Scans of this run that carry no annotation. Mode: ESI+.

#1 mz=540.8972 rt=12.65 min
- ++++ [above 50% of base peak]: 200.9544
- +++ [15-50%]: 135.0066 145.9630 202.9916 226.9542
- ++ [4-15%]: 130.0004 158.9645 158.9821 178.0989 436.5032

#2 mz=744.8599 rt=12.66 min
- ++++ [above 50% of base peak]: 226.9522 336.9309 404.9224 469.9312 608.8763
- +++ [15-50%]: 200.9564 430.9193 472.9113 605.5633 606.5675

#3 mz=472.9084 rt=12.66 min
- ++++ [above 50% of base peak]: 116.0592 135.0089 200.9565
- +++ [15-50%]: 132.9900 158.9655 174.9523 270.9865 312.8761 470.2928 471.3387

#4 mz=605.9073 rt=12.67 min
- ++++ [above 50% of base peak]: 200.9561 226.9548 265.9651
- +++ [15-50%]: 129.9890 158.9708 197.9786 282.3180 336.9308 603.3914 603.4684

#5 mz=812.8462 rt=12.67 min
- ++++ [above 50% of base peak]: 150.1299 226.9567
- +++ [15-50%]: 362.9266 469.9329 472.9066 540.9008 605.9056 608.8881 809.5956 810.5890

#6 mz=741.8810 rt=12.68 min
- ++++ [above 50% of base peak]: 200.9547 226.9532 265.9696 336.9302
- +++ [15-50%]: 129.9903 294.9461 362.9262 469.9229 556.8271 605.5627

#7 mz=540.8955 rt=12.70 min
- ++++ [above 50% of base peak]: 200.9545
- +++ [15-50%]: 129.9882 135.0044 158.9668 181.0994 203.1107 226.9570 270.9797 334.8565 433.3531

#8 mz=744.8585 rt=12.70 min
- ++++ [above 50% of base peak]: 472.9105 605.5529
- +++ [15-50%]: 200.9552 226.9543 336.9336 404.9161 430.9185 469.9333 474.9449 540.8930

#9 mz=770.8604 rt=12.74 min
- ++++ [above 50% of base peak]: 226.9545 362.9304
- +++ [15-50%]: 184.0770 294.9414 430.9191
- ++ [4-15%]: 158.9660 164.0114 227.9565 498.9020 768.5502

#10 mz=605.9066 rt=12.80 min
- ++++ [above 50% of base peak]: 200.9559
- +++ [15-50%]: 158.9679 226.9547 265.9640 282.3178 336.9305
- ++ [4-15%]: 129.9852 197.9821 333.9495 379.9220

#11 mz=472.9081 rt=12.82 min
- ++++ [above 50% of base peak]: 135.0041 163.0783 200.9550 471.3400
- +++ [15-50%]: 129.9868 158.9670 265.1702 303.1455 369.1648 471.4026

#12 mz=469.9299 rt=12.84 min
- ++++ [above 50% of base peak]: 129.9910
- +++ [15-50%]: 158.9674 175.0287 197.9730 200.9513 245.1555 265.9680 301.1736 358.1100 429.3437

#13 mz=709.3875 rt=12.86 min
- ++++ [above 50% of base peak]: 226.9560 643.5309
- +++ [15-50%]: 158.9698 200.9636 310.9219 384.1659 430.9234 607.3712 644.5348 707.4875

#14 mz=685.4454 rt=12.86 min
- ++++ [above 50% of base peak]: 200.9511 226.9565 362.9355 617.5146 685.4390
- +++ [15-50%]: 296.1659 311.0096 395.2092 436.9025 683.4219

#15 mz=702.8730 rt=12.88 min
- ++++ [above 50% of base peak]: 226.9542
- +++ [15-50%]: 294.9426 362.9293
- ++ [4-15%]: 158.9641 184.0748 227.9592 359.9465 363.9372 430.9229 431.9787

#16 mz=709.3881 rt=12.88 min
- ++++ [above 50% of base peak]: 643.5336
- +++ [15-50%]: 158.9652 200.9495 226.9555 304.9674 361.2881 362.9318 502.8798 515.8965 644.5510

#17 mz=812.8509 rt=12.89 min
- ++++ [above 50% of base peak]: 150.1288
- +++ [15-50%]: 184.0736 226.9511 430.9195 469.9309 537.9144 537.9225 809.5929
- ++ [4-15%]: 265.9659 540.8932

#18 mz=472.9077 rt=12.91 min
- ++++ [above 50% of base peak]: 135.0055 200.9544
- +++ [15-50%]: 90.9786 130.9916 132.9831 158.9633 202.9888 215.0899 337.0451 471.2946

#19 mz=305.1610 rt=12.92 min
- ++++ [above 50% of base peak]: 212.2391 260.1290 305.1593
- +++ [15-50%]: 92.0582 211.7899 213.2201 264.1180 269.1158 279.1789 303.1754

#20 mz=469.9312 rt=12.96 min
- ++++ [above 50% of base peak]: 129.9887 197.9875 200.9576 221.9889
- +++ [15-50%]: 158.9634 209.0761 265.9680 266.9848 334.8565 413.1447

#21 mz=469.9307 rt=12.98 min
- ++++ [above 50% of base peak]: 129.9871 158.9668 200.9544 298.9363 387.1871 467.2894
- +++ [15-50%]: 161.1297 199.0160 300.8525 305.1690

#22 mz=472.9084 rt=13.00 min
- ++++ [above 50% of base peak]: 135.0046 200.9565 216.9825 471.3249
- +++ [15-50%]: 146.9770 197.9743 226.9522 265.9630 313.1930 471.3574

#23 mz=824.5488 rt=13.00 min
- ++++ [above 50% of base peak]: 226.9528
- +++ [15-50%]: 158.9666 184.0747 216.9239 347.9580 756.5598
- ++ [4-15%]: 164.1449 608.8878 619.3234 757.5667

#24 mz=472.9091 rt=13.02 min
- ++++ [above 50% of base peak]: 200.9534
- +++ [15-50%]: 116.0527 132.9900 135.0059 158.9641 162.9436 197.9786 226.9498 270.9824 471.2514

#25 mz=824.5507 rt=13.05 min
- ++++ [above 50% of base peak]: 226.9550 756.5577
- +++ [15-50%]: 158.9645 160.1183 184.0755 362.9353 420.8926 757.5656 759.5573 821.5428

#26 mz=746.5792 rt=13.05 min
- ++++ [above 50% of base peak]: 226.9520 336.9328 605.5582
- +++ [15-50%]: 184.0745 200.9541 270.9818 404.9154 472.9061 606.5645 607.5559

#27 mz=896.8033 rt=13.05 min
- ++++ [above 50% of base peak]: 158.9655 200.9523 226.9515 362.9272 420.8862 430.9092 556.8699 756.5568 757.5620 782.5698

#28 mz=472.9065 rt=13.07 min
- ++++ [above 50% of base peak]: 200.9527
- +++ [15-50%]: 129.9898 135.0043 137.0553 146.9794 150.1304 172.1131 201.9523 224.8983 310.9324

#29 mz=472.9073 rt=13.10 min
- ++++ [above 50% of base peak]: 200.9546
- +++ [15-50%]: 129.9893 135.0051 146.9818 226.9515 232.0607 356.3309 471.3281
- ++ [4-15%]: 158.9683 336.9209

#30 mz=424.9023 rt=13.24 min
- ++++ [above 50% of base peak]: 214.9204 220.9357 232.9310
- +++ [15-50%]: 250.9444 264.2751 300.8732 339.2214 343.1997 367.2440 417.3177

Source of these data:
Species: Homo sapiens
Acquired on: maXis
Sample: material: sputum; method: Bruker maXis qTOF, positive mode, LC-MS/MS; clinical group: cystic fibrosis; extract: ethyl acetate then methanol
Data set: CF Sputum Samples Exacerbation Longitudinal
